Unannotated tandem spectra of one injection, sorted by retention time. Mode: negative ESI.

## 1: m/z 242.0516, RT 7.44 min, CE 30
61.987(100%)

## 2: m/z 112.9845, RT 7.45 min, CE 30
57.033(29%);
68.994(26%);
84.020(8%);
85.028(100%)

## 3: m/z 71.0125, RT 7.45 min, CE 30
56.242(4%);
58.970(4%);
59.136(4%);
64.087(4%);
66.063(5%);
71.013(100%)

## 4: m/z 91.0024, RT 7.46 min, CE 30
50.025(73%);
52.073(74%);
53.010(91%);
56.006(79%);
56.962(66%);
59.930(78%);
60.083(85%);
63.984(95%);
68.954(75%);
72.942(83%);
74.875(100%);
85.950(77%);
88.102(85%)

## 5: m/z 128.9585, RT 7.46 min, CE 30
67.018(89%);
80.979(81%);
83.557(70%);
122.490(100%);
123.422(72%)

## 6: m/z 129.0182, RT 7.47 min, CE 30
55.037(22%);
57.033(49%);
67.018(100%);
93.083(27%);
103.934(27%);
115.945(24%);
121.014(25%)

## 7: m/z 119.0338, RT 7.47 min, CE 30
59.013(45%);
59.962(10%);
71.013(100%);
76.958(12%);
119.034(21%)

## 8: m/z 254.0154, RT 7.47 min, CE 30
61.987(100%)

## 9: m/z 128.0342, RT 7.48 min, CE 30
75.693(1%);
76.904(1%);
128.034(100%)

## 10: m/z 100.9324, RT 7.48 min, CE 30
55.018(9%);
66.885(2%);
73.028(3%);
100.932(100%)

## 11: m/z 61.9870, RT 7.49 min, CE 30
61.987(100%)

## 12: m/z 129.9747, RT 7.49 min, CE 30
61.987(100%)

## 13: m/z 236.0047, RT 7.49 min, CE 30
61.987(100%);
142.998(11%)

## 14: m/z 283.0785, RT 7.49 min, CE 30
61.987(100%)

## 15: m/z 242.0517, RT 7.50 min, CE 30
61.987(100%)

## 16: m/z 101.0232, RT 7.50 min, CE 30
55.018(100%);
73.028(65%)

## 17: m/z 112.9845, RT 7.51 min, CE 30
52.596(16%);
58.865(14%);
64.432(13%);
68.428(13%);
68.994(24%);
69.822(13%);
70.384(12%);
85.028(100%)

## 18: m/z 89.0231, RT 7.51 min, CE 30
59.013(100%);
71.012(15%);
76.545(8%);
83.528(9%);
89.023(77%)

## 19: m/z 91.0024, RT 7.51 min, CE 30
66.915(100%);
83.660(98%)

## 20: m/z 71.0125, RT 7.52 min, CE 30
53.249(5%);
54.179(6%);
58.031(5%);
61.488(5%);
71.013(100%)

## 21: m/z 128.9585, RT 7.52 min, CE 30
57.033(78%);
58.311(51%);
60.141(46%);
64.698(52%);
67.018(100%);
95.773(58%)

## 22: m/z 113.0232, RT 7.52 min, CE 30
68.994(36%);
85.028(100%);
85.916(19%);
113.023(25%)

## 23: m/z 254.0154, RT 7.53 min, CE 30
61.987(100%)

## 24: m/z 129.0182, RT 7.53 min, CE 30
57.033(70%);
67.018(100%);
122.965(51%)

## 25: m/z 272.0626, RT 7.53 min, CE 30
61.987(100%)

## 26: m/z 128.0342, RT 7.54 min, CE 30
82.028(1%);
90.044(1%);
103.950(1%);
128.034(100%)

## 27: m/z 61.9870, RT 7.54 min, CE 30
61.987(100%)

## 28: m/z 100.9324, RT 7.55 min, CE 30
59.013(3%);
73.028(4%);
100.932(100%)

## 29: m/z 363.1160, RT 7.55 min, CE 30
61.987(100%)

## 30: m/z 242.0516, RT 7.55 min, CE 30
61.987(100%)

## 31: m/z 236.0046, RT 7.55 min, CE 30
61.987(100%);
142.998(11%)

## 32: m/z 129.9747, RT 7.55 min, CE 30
56.617(4%);
60.187(4%);
61.987(100%);
66.534(5%);
71.119(4%);
95.363(4%)

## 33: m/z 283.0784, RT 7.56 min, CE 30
61.987(100%)

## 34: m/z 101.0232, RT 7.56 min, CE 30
99.925(54%);
100.932(100%);
100.966(5%);
101.023(6%)

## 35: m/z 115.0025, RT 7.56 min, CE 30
59.012(11%);
71.013(13%);
87.007(100%)

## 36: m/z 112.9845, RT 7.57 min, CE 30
63.508(19%);
85.028(100%)

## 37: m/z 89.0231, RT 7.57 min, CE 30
59.013(28%);
80.972(12%);
89.023(100%)

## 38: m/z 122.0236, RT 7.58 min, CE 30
70.024(3%);
78.034(5%);
88.011(4%);
122.024(100%)

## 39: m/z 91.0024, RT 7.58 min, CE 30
50.963(99%);
52.000(96%);
64.533(92%);
66.750(100%)

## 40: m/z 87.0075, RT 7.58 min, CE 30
59.012(6%);
72.992(11%);
87.008(100%)

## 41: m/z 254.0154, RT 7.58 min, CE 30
61.987(100%)

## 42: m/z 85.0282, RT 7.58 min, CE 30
51.813(14%);
82.221(14%);
85.028(100%)

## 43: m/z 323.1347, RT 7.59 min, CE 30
59.013(76%);
71.013(41%);
85.028(4%);
89.023(52%);
95.012(3%);
101.023(41%);
113.023(22%);
119.034(30%);
323.135(100%)

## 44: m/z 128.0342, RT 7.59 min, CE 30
82.028(1%);
99.942(1%);
128.034(100%)

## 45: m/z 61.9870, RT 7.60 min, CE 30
61.987(100%)

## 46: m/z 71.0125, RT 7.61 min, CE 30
53.002(3%);
59.079(1%);
64.884(1%);
66.859(1%);
68.997(1%);
71.013(100%)

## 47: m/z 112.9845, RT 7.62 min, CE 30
66.013(53%);
85.028(100%)

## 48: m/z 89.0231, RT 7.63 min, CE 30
55.726(9%);
59.012(100%);
59.657(9%);
68.362(10%);
68.752(10%);
71.013(18%);
89.023(64%)

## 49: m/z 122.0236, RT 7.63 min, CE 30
69.539(4%);
72.913(4%);
78.034(31%);
117.192(4%);
122.024(100%)

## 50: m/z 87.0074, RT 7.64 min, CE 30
55.963(1%);
58.004(1%);
59.012(6%);
72.992(11%);
87.008(100%)

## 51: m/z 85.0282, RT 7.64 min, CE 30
55.018(4%);
55.907(3%);
57.033(3%);
80.934(3%);
85.028(100%)

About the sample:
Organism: Arabidopsis thaliana
Mass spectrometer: Thermo Q Exactive HF hybrid Orbitrap
Preparation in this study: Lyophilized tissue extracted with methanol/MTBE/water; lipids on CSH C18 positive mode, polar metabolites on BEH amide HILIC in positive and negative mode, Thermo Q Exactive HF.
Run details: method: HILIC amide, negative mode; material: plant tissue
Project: Arabidopsis Nit1 knockout metabolomics
